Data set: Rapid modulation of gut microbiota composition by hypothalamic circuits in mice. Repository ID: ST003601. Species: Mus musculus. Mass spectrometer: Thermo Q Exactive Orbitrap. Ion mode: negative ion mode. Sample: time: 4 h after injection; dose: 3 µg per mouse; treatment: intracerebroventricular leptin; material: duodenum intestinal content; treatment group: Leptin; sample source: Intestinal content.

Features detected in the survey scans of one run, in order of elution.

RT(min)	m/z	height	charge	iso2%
11.51	90.9808	3.8e5	-	-
11.51	229.0832	2.1e5	-	-
11.51	171.0786	2.0e5	-	-
11.51	337.0777	1.5e5	-	-
11.51	113.0258	8.7e4	-	-
11.51	90.9873	7.5e4	-	-
11.51	188.1129	4.2e4	-	-
11.57	249.0551	3.9e5	-	-
11.57	217.0834	3.6e5	-	-
11.57	168.0289	3.0e5	-	-
11.57	244.1302	2.8e5	-	-
11.57	118.0242	7.1e4	-	-
11.57	203.0833	5.4e4	-	-
11.62	346.0559	6.4e5	-	-
11.62	91.0273	3.9e5	-	-
11.68	157.0129	4.1e5	-	-
11.68	112.9545	3.2e5	-	-
11.68	102.9579	3.2e5	-	-
11.68	113.0186	3.2e5	-	-
11.68	84.9913	1.5e5	-	-
11.68	104.9551	1.1e5	-	-
11.68	92.0107	9.7e4	-	-
11.68	181.0379	9.6e4	-	-
11.68	250.9760	7.7e4	-	-
11.68	333.9383	6.7e4	-	-
11.68	280.2364	4.8e4	-	-
11.73	792.8630	5.4e5	-	-
11.73	127.0026	2.4e5	-	-
11.73	398.9515	1.5e5	-	-
11.73	262.9757	1.4e5	-	-
11.73	62.2413	1.3e5	-	-
11.73	170.9453	8.7e4	-	-
11.73	246.9601	6.8e4	-	-
11.78	197.9640	6.0e4	-	-
11.78	325.2388	4.9e4	-	-
11.78	401.9259	3.9e4	-	-
11.78	265.9503	3.9e4	-	-
11.84	391.0162	3.8e5	-	-
11.84	127.0527	2.4e5	-	-
11.84	412.9983	2.1e5	-	-
